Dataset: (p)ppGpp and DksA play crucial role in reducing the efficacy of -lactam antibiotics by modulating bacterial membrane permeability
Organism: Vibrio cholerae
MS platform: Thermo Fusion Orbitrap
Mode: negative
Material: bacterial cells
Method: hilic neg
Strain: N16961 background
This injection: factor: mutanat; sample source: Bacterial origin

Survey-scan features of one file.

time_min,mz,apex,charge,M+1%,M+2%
3.89,177.092,1.1e4,-,-,-
3.89,138.042,7.4e3,-,-,-
3.89,112.988,6.8e3,-,-,-
3.89,157.050,5.0e3,-,-,-
3.92,211.001,3.6e4,-,-,-
3.92,306.025,1.5e4,-,-,-
3.92,268.069,1.4e4,-,-,-
3.95,338.817,3.2e4,-,-,-
3.95,117.003,1.8e4,-,-,-
3.95,415.934,1.3e4,-,-,-
3.95,527.823,1.2e4,-,-,-
3.95,529.820,1.2e4,-,-,-
3.95,417.931,8.5e3,-,-,-
3.98,201.997,3.1e4,-,-,-
3.98,288.864,1.8e4,-,-,-
3.98,116.683,1.7e4,-,-,-
3.98,117.357,1.6e4,-,-,-
3.98,342.812,1.6e4,-,-,-
3.98,117.006,1.6e4,-,-,-
3.98,312.869,1.0e4,-,-,-
3.98,314.867,5.0e3,-,-,-
4.01,93.046,1.5e4,-,-,-
4.01,117.093,7.5e3,-,-,-
4.01,229.911,5.1e3,-,-,-
4.01,268.879,5.0e3,-,-,-
4.04,117.031,2.9e4,-,-,-
4.04,252.952,2.3e4,-,-,-
4.04,266.882,2.0e4,-,-,-
4.04,327.095,1.7e4,-,-,-
4.04,578.829,1.1e4,-,-,-
4.04,322.843,9.7e3,-,-,-
4.04,424.844,9.7e3,-,-,-
4.04,257.151,8.0e3,-,-,-
4.04,235.046,7.1e3,-,-,-
4.07,217.971,4.8e4,-,-,-
4.07,420.867,3.2e4,-,-,-
4.07,117.004,2.9e4,-,-,-
4.07,214.996,2.2e4,-,-,-
4.07,154.975,1.5e4,-,-,-
4.07,616.803,1.1e4,-,-,-
4.07,424.862,9.2e3,-,-,-
4.07,333.023,7.4e3,-,-,-
4.07,194.906,5.7e3,-,-,-
4.07,361.089,5.1e3,-,-,-
4.10,428.984,3.6e4,-,-,-
4.10,216.945,2.7e4,-,-,-
4.10,502.917,2.6e4,-,-,-
4.10,422.864,2.5e4,-,-,-
4.10,466.940,2.3e4,-,-,-
4.10,294.984,2.3e4,-,-,-
4.10,330.961,2.1e4,-,-,-
4.10,199.022,1.4e4,-,-,-
4.10,312.956,1.2e4,-,-,-
4.10,350.912,1.1e4,-,-,-
4.10,332.958,1.0e4,-,-,-
4.10,413.011,9.4e3,-,-,-
4.10,450.966,9.4e3,-,-,-
4.10,688.738,9.2e3,-,-,-
4.10,350.930,7.6e3,-,-,-
4.10,199.942,5.5e3,-,-,-
4.10,157.863,5.0e3,-,-,-
4.13,117.004,4.9e4,-,-,-
4.13,384.890,4.7e4,1,10,56
4.13,348.914,4.0e4,-,-,-
4.13,332.940,2.3e4,-,-,-
4.13,540.873,2.3e4,-,-,-
4.13,368.917,2.2e4,-,-,-
4.13,498.776,1.9e4,-,-,-
4.13,542.871,1.3e4,-,-,-
4.13,235.919,1.3e4,-,-,-
4.13,504.915,1.3e4,-,-,-
4.13,370.914,1.1e4,-,-,-
4.13,406.873,1.1e4,-,-,-
4.13,482.802,1.0e4,-,-,-
4.13,524.899,9.5e3,-,-,-
4.13,116.945,9.2e3,-,-,-
4.13,520.776,9.1e3,-,-,-
4.13,666.645,8.7e3,-,-,-
4.13,185.007,8.7e3,-,-,-
4.13,674.762,8.5e3,-,-,-
4.13,668.642,8.5e3,-,-,-
4.13,598.832,8.4e3,-,-,-
4.13,486.943,7.7e3,-,-,-
4.13,766.666,7.5e3,-,-,-
4.13,584.967,7.3e3,-,-,-
4.13,272.911,7.0e3,-,-,-
4.13,117.050,6.8e3,-,-,-
4.13,152.996,6.5e3,-,-,-
4.13,590.714,6.2e3,-,-,-
4.13,154.869,5.9e3,-,-,-
4.13,526.897,5.4e3,-,-,-
4.16,279.858,4.9e4,-,-,-
4.16,458.823,4.8e4,-,-,-
4.16,460.820,4.4e4,-,-,-
4.16,532.756,2.1e4,-,-,-
4.16,117.033,1.8e4,-,-,-
4.16,362.796,1.8e4,-,-,-
4.16,200.981,1.6e4,-,-,-
4.16,462.818,1.5e4,-,-,-
4.16,351.105,1.5e4,-,-,-
